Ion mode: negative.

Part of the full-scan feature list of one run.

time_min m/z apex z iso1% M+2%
3.33 483.049 7.9e1 - - -
3.33 654.158 7.1e1 1 42 -
3.33 250.077 7.1e1 - - -
3.33 136.044 5.8e1 - - -
3.33 414.108 5.7e1 - - -
3.33 208.065 3.4e1 - - -
3.34 134.990 1.0e1 - - -
3.36 484.056 3.8e1 - - -
3.36 206.977 1.3e1 - - -
3.37 976.177 4.1e1 - - -
3.37 642.987 8.9e1 - - -
3.37 534.088 5.2e1 - - -
3.37 562.084 4.9e1 - - -
3.37 594.035 4.4e1 - - -
3.37 116.929 2.7e1 - - -
3.38 1086.305 5.6e1 - - -
3.38 1034.146 4.8e1 - - -
3.39 478.088 8.6e1 - - -
3.39 248.852 7.5e1 - - -
3.39 494.424 5.2e1 - - -
3.39 1067.177 5.0e1 - - -
3.39 493.963 4.8e1 - - -
3.39 495.694 4.4e1 - - -
3.39 234.085 4.4e1 - - -
3.39 1516.296 3.6e1 - - -
3.39 226.884 2.2e1 - - -
3.40 624.148 2.5e1 - - -
3.40 179.885 2.4e1 - - -
3.40 250.849 1.2e1 - - -
3.41 1434.307 8.2e1 - - -
3.42 259.016 9.0e1 - - -
3.42 545.023 5.8e1 - - -
3.42 274.998 4.5e1 - - -
3.42 1935.269 4.4e1 - - -
3.42 979.125 4.2e1 - - -
3.42 247.841 2.5e1 - - -
3.42 168.898 1.5e1 - - -
3.42 448.839 6.4e1 - - -
3.42 445.042 5.7e1 - - -
3.42 465.064 4.1e1 - - -
3.42 597.940 3.0e1 - - -
3.42 152.899 2.9e1 - - -
3.43 372.045 7.6e1 - - -
3.43 933.076 7.2e1 - - -
3.43 845.109 6.1e1 - - -
3.43 453.058 5.0e1 - - -
3.44 372.050 9.2e1 - - -
3.44 452.055 8.1e1 - - -
3.44 397.994 5.6e1 - - -
3.44 499.959 2.1e1 - - -
3.45 537.201 6.2e1 - - -
3.46 399.004 3.6e1 - - -
3.47 478.086 8.9e1 - - -
3.49 483.056 5.0e1 - - -
3.49 136.044 4.2e1 - - -
3.49 103.921 1.0e1 - - -
3.50 267.093 7.6e1 - - -
3.50 482.062 3.1e1 - - -
3.50 116.930 2.8e1 - - -
3.50 103.925 1.4e1 - - -
3.50 193.054 1.3e1 - - -
3.51 990.382 1.6e1 - - -
3.51 162.987 1.2e1 - - -
3.52 1019.367 6.1e1 - - -
3.52 102.951 1.7e1 - - -
3.52 436.043 1.4e1 - - -
3.53 975.376 4.1e1 - - -
3.53 144.049 3.7e1 - - -
3.53 178.979 9.1e0 - - -
3.53 333.115 2.9e1 - - -
3.53 523.074 2.8e1 - - -
3.53 248.063 1.2e1 - - -
3.54 626.142 2.2e1 - - -
3.54 486.995 2.0e1 - - -
3.55 531.067 1.5e1 - - -
3.56 757.210 2.9e1 - - -
3.57 455.099 8.6e1 - - -
3.57 408.138 4.5e1 - - -
3.58 609.177 3.8e1 - - -
3.59 747.261 1.3e1 - - -
3.59 135.048 1.6e1 - - -
3.59 206.973 1.0e1 - - -
3.60 137.012 4.8e1 - - -
3.60 449.208 3.1e1 - - -
3.61 102.952 2.0e1 - - -
3.61 591.013 1.2e1 - - -
3.61 610.170 1.0e1 - - -
3.62 444.100 3.9e1 - - -
3.62 406.037 1.5e1 - - -
3.62 134.987 1.3e1 - - -
3.62 611.146 9.1e0 - - -
3.63 497.131 4.1e1 - - -
3.65 315.036 5.7e1 - - -
3.65 151.043 1.4e1 - - -
3.66 480.075 5.2e1 - - -
3.66 448.062 2.0e1 - - -
3.66 178.981 8.1e0 - - -
3.67 115.921 1.3e1 - - -
3.67 103.924 1.2e1 - - -
3.67 785.146 1.1e1 - - -
3.67 118.995 9.5e0 - - -
3.68 372.051 6.0e1 - - -
3.70 581.183 5.2e1 - - -
3.70 530.055 2.1e1 - - -
3.70 205.056 1.2e1 - - -
3.71 487.112 1.0e1 - - -
3.75 775.188 8.5e1 - - -
3.75 763.174 6.0e1 - - -
3.75 1481.433 3.1e1 - - -
3.75 892.084 2.6e1 - - -
3.75 738.503 1.9e1 - - -
3.75 845.314 9.1e0 - - -
3.75 807.201 7.4e1 - - -
3.75 593.157 7.1e1 - - -
3.75 823.158 3.2e1 - - -
3.75 866.101 1.6e1 - - -
3.75 893.070 1.5e1 - - -
3.75 747.238 1.1e1 - - -
3.75 317.116 8.1e0 - - -
3.76 944.054 1.1e1 - - -
3.79 400.080 8.7e1 - - -
3.79 1174.303 6.1e1 - - -
3.79 102.949 2.1e1 - - -
3.79 162.984 1.5e1 - - -
3.80 369.082 2.2e1 - - -
3.81 583.204 6.5e1 - - -
3.81 285.127 1.6e1 - - -
3.82 858.144 3.3e1 - - -
3.83 372.046 5.7e1 - - -
3.83 310.092 3.9e1 - - -
3.83 784.161 3.1e1 - - -
3.83 896.099 3.0e1 - - -
3.83 894.114 1.6e1 - - -
3.84 841.210 9.0e1 - - -
3.84 1209.271 8.7e1 - - -
3.84 793.222 7.5e1 - - -
3.84 823.163 7.2e1 - - -
3.84 842.199 5.7e1 - - -
3.84 812.307 4.6e1 - - -
3.84 237.082 4.4e1 - - -
3.84 537.012 4.3e1 - - -
3.84 856.168 4.0e1 - - -
3.84 867.158 3.6e1 - - -
3.84 1018.198 2.8e1 - - -
3.84 646.970 2.7e1 - - -
3.84 733.268 2.2e1 - - -
3.84 289.074 1.9e1 - - -
3.85 1208.292 8.3e1 - - -
3.85 367.106 8.1e1 - - -
3.85 427.107 7.8e1 - - -
3.85 116.932 6.4e1 - - -
3.85 191.035 6.3e1 - - -
3.85 529.038 5.3e1 - - -
3.85 277.078 5.2e1 - - -
3.85 417.111 4.4e1 - - -
3.85 296.094 3.4e1 - - -
3.85 232.040 3.2e1 - - -
3.85 474.105 2.8e1 - - -
3.85 828.147 2.5e1 - - -
3.86 492.113 9.0e1 - - -
3.86 179.072 8.7e1 - - -
3.86 421.095 7.7e1 - - -
3.86 860.132 6.4e1 - - -
3.86 526.043 5.9e1 - - -
3.86 453.101 5.6e1 - - -
3.86 116.931 5.0e1 - - -
3.86 923.121 3.9e1 - - -
3.86 824.640 3.2e1 - - -
3.86 536.000 3.2e1 - - -
3.86 990.215 2.9e1 - - -
3.86 787.233 2.3e1 - - -
3.86 428.118 2.1e1 - - -
3.86 161.048 2.1e1 - - -
3.86 173.080 1.5e1 - - -
3.87 419.125 6.3e1 - - -
3.87 593.156 5.8e1 - - -
3.87 439.035 4.4e1 - - -
3.87 509.979 3.5e1 - - -
3.88 521.188 5.7e1 - - -
3.88 372.053 5.5e1 - - -
3.89 700.228 5.6e1 - - -
3.91 486.120 4.0e1 - - -
3.91 183.018 1.5e1 - - -
3.92 549.093 4.0e1 - - -
3.92 561.035 1.8e1 - - -
3.93 993.091 8.0e1 - - -
3.93 978.121 7.7e1 - - -
3.93 529.990 6.2e1 - - -
3.93 476.055 5.8e1 - - -
3.93 712.109 2.9e1 - - -
3.93 895.170 2.6e1 - - -
3.94 711.122 7.8e1 - - -
3.94 501.132 4.3e1 - - -
3.94 519.045 3.6e1 - - -
3.94 944.170 3.3e1 - - -
3.94 573.004 2.2e1 - - -
3.94 226.885 1.9e1 - - -
3.95 492.098 9.1e1 - - -
3.95 494.073 7.2e1 - - -
3.95 627.954 5.6e1 - - -
3.95 891.186 5.4e1 - - -
3.95 880.183 3.9e1 - - -
3.95 507.033 3.1e1 - - -
3.95 661.127 2.8e1 - - -
3.95 247.846 2.6e1 - - -
3.95 911.186 2.2e1 - - -
3.95 565.040 2.2e1 - - -
3.95 497.049 2.0e1 - - -
3.95 554.047 1.7e1 - - -
3.96 1032.257 2.8e1 - - -
3.96 887.170 1.8e1 - - -
3.96 893.152 1.8e1 - - -
3.97 193.052 5.5e1 - - -
3.97 341.106 4.5e1 - - -
3.97 917.117 4.4e1 - - -
3.97 1217.294 2.2e1 - - -
3.97 771.260 4.3e1 - - -
3.98 771.243 6.0e1 - - -
3.98 1235.297 5.8e1 - - -
3.98 549.083 4.7e1 - - -
3.98 923.127 2.5e1 - - -
3.99 809.126 8.6e1 - - -
3.99 164.052 7.4e1 - - -
3.99 265.075 7.1e1 - - -
3.99 779.187 5.5e1 - - -
3.99 439.037 5.0e1 - - -
3.99 1159.314 4.8e1 - - -
3.99 607.170 4.1e1 - - -
3.99 428.006 4.0e1 - - -
3.99 856.161 3.9e1 - - -
3.99 221.081 3.1e1 - - -
3.99 600.951 2.4e1 - - -
3.99 822.147 2.3e1 - - -
3.99 839.190 2.0e1 - - -
3.99 326.109 1.4e1 - - -
4.00 734.153 9.0e1 - - -
4.00 455.088 4.9e1 - - -
4.00 137.011 4.5e1 - - -
4.00 121.030 3.7e1 - - -
4.00 447.055 3.5e1 - - -
4.01 101.027 1.4e1 - - -
4.01 305.967 1.4e1 - - -
4.02 667.182 8.4e1 - - -
4.02 485.107 5.6e1 - - -
4.02 798.338 5.3e1 - - -
4.03 841.316 8.1e1 1 51 -
4.03 828.318 7.0e1 - - -
4.03 435.222 4.2e1 - - -
4.03 830.318 2.6e1 - - -
4.03 539.079 2.2e1 - - -
4.03 387.204 7.4e1 - - -
4.03 552.183 4.4e1 - - -
4.03 153.093 3.0e1 - - -
4.03 845.285 1.7e1 - - -
4.03 932.233 1.2e1 - - -
4.04 492.108 9.0e1 - - -
4.04 650.096 4.2e1 - - -
4.04 739.204 2.1e1 - - -
4.04 718.270 1.6e1 - - -
4.04 990.284 1.2e1 - - -
4.05 207.035 5.0e1 - - -
4.05 482.051 2.4e1 - - -
4.05 508.104 2.1e1 - - -
4.06 469.006 5.4e1 - - -
4.06 879.338 4.2e1 - - -
4.06 925.346 1.8e1 - - -
4.08 460.134 5.1e1 - - -
4.08 518.141 1.0e1 - - -
4.09 372.045 3.2e1 - - -
4.09 146.938 9.1e0 - - -
4.10 474.115 8.6e1 - - -
4.10 747.246 3.6e1 - - -
4.10 103.926 1.4e1 - - -
4.10 388.205 1.4e1 - - -
4.11 683.252 1.7e1 - - -
4.12 741.228 6.0e1 1 39 -
4.12 748.135 4.4e1 - - -
4.12 549.193 2.1e1 - - -
4.12 509.067 1.7e1 - - -
4.12 716.268 1.1e1 - - -
4.12 231.072 9.1e0 - - -
4.13 411.171 2.3e1 - - -
4.13 521.204 1.4e1 - - -
4.13 696.227 1.4e1 - - -
4.14 102.951 2.6e1 - - -
4.14 975.347 1.6e1 - - -
4.15 223.061 2.3e1 - - -
4.16 959.392 4.9e1 - - -
4.16 1359.376 2.4e1 - - -
4.16 205.056 1.5e1 - - -
4.17 825.242 6.7e1 1 54 -
4.17 657.171 2.2e1 2 50 -
4.18 137.018 7.2e1 - - -
4.18 183.018 1.6e1 - - -
4.18 581.188 1.6e1 - - -
4.19 207.029 3.4e1 - - -
4.19 422.003 2.2e1 - - -
4.19 756.226 2.6e1 - - -
4.19 729.255 2.1e1 - - -
4.19 115.923 1.4e1 - - -
4.19 164.046 1.1e1 - - -
4.19 164.898 8.7e0 - - -
4.20 659.125 5.9e1 - - -
4.20 563.104 5.4e1 - - -
4.20 534.179 4.2e1 - - -
4.20 566.125 3.3e1 - - -
4.20 209.048 3.1e1 - - -
4.20 770.189 1.5e1 - - -
4.20 660.141 1.5e1 - - -
4.20 134.988 1.1e1 - - -
4.21 551.180 6.2e1 1 29 -
4.21 351.163 3.8e1 - - -
4.21 567.142 3.2e1 - - -
4.21 163.044 1.6e1 - - -
4.21 146.940 1.4e1 - - -
4.22 507.166 3.4e1 - - -
4.23 183.012 1.4e1 - - -
4.25 813.314 1.3e1 - - -
4.25 389.127 6.4e1 - - -
4.25 385.118 3.0e1 - - -
4.26 646.063 3.5e1 - - -
4.26 647.069 2.6e1 - - -
4.26 604.091 9.1e0 - - -
4.27 692.077 6.9e1 - - -
4.27 160.043 6.1e1 - - -
4.27 467.019 5.3e1 - - -
4.27 492.114 3.4e1 - - -
4.27 478.070 1.8e1 - - -
4.28 113.027 3.7e1 - - -
4.28 996.258 3.4e1 - - -
4.28 609.187 1.9e1 - - -
4.29 335.049 6.2e1 - - -
4.29 101.028 4.3e1 - - -
4.29 643.248 1.7e1 - - -
4.29 481.059 1.5e1 - - -
4.30 698.146 3.3e1 - - -
4.30 161.049 4.5e1 - - -
4.30 372.044 3.2e1 - - -
4.31 477.057 2.6e1 - - -
4.32 1359.348 2.7e1 - - -
4.32 857.315 1.1e1 - - -
4.32 419.133 1.1e1 - - -
4.32 533.156 9.1e0 - - -
4.33 535.195 7.5e1 1 28 -
4.33 581.196 6.2e1 - - -
4.34 173.876 8.1e0 - - -
4.35 726.208 1.6e1 - - -
4.35 115.919 1.2e1 - - -
4.36 777.265 3.0e1 - - -
4.36 206.976 2.0e1 - - -
4.36 943.350 7.4e1 1 55 -
4.36 134.987 1.7e1 - - -
4.36 741.207 8.1e0 - - -
4.37 441.289 4.2e1 - - -
4.37 492.105 3.1e1 - - -
4.37 829.321 1.8e1 - - -
4.37 146.939 1.1e1 - - -
4.37 996.272 9.1e0 - - -
4.39 530.112 6.3e1 - - -
4.39 431.197 4.8e1 1 25 -
4.41 480.101 8.2e1 - - -
4.41 179.056 1.2e1 - - -
4.41 134.990 9.1e0 - - -
4.42 137.011 4.6e1 - - -
4.42 510.198 3.5e1 - - -
4.42 795.329 1.2e1 - - -
4.42 103.924 1.2e1 - - -
4.43 359.152 2.3e1 - - -
4.43 195.067 1.0e1 - - -
4.44 329.141 4.9e1 - - -
4.44 581.187 4.8e1 1 34 -
4.45 419.140 7.8e1 - - -
4.46 118.998 9.1e0 - - -
4.47 146.942 1.1e1 - - -
4.47 633.266 3.0e1 - - -
4.47 152.899 8.3e0 - - -
4.48 829.311 4.1e1 - - -
4.48 617.263 3.3e1 - - -
4.48 618.268 2.5e1 - - -
4.50 102.951 2.7e1 - - -
4.50 811.297 2.0e1 - - -
4.50 178.981 9.0e0 - - -
4.51 615.215 1.7e1 - - -
4.52 543.054 4.2e1 - - -
4.52 385.152 8.4e1 - - -
4.52 525.059 4.0e1 - - -
4.52 483.073 2.5e1 - - -
4.53 926.144 8.2e1 - - -
4.53 557.017 3.3e1 - - -
4.53 448.305 2.9e1 - - -
4.53 511.048 2.7e1 - - -
4.53 1009.047 2.1e1 - - -
4.53 663.940 2.0e1 - - -
4.54 519.025 7.1e1 - - -
4.54 981.079 3.7e1 - - -
4.54 949.133 2.7e1 - - -
4.54 573.994 2.0e1 - - -
4.55 897.165 3.8e1 - - -
4.55 152.897 3.4e1 - - -
4.55 518.049 3.4e1 - - -
